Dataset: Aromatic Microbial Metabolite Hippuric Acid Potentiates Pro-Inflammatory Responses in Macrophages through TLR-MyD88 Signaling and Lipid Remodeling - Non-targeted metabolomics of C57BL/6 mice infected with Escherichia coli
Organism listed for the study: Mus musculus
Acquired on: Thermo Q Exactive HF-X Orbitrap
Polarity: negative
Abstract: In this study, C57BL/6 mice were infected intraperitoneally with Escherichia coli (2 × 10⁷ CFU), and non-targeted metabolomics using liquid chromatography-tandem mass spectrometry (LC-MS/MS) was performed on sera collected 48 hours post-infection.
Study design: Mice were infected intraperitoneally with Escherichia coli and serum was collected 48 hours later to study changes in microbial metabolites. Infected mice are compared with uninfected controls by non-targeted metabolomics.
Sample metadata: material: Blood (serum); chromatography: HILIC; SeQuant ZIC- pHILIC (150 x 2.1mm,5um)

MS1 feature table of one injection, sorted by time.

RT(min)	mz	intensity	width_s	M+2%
2.31	219.1755	5.4e6	18	-
2.31	75.0070	2.0e6	6	-
2.31	75.0035	1.7e6	16	-
2.31	75.0047	1.2e6	6	-
2.31	75.0123	8.3e5	6	-
2.31	197.1548	1.1e5	24	-
2.33	75.0209	5.1e5	10	-
2.33	138.9706	1.3e5	50	-
2.33	149.0971	1.3e5	44	-
2.33	227.0926	9.5e4	9	-
2.35	84.0091	2.1e6	59	-
2.35	88.0404	1.5e5	23	-
2.35	167.0539	1.1e5	5	-
2.37	183.0661	2.9e5	15	-
2.39	153.0921	1.5e5	16	-
2.39	347.7119	1.5e5	8	-
2.39	91.9571	1.2e5	6	-
2.41	74.9966	4.1e5	9	-
2.41	233.1911	9.8e4	9	-
2.44	239.0674	1.3e5	33	-
2.44	184.0616	9.9e4	16	-
2.46	129.0921	3.6e6	12	-
2.46	171.1391	3.6e6	21	-
2.46	126.0608	3.1e6	10	-
2.46	336.3275	1.5e5	28	-
2.48	185.1547	9.0e5	315	-
2.48	135.9709	6.7e5	198	-
2.48	275.9353	1.0e5	14	-
2.48	341.2699	9.5e4	19	-
2.48	242.9612	9.5e4	17	-
2.48	109.0294	9.1e4	19	-
2.50	152.0353	9.0e5	210	-
2.50	251.0960	1.4e5	33	-
2.50	166.0146	1.1e5	12	-
2.50	277.1809	9.8e4	15	-
2.50	327.1808	9.7e4	10	-
2.52	75.0140	1.3e6	5	-
2.52	242.2208	1.8e5	44	-
2.52	440.8725	1.3e5	23	-
2.52	91.9571	1.0e5	6	-
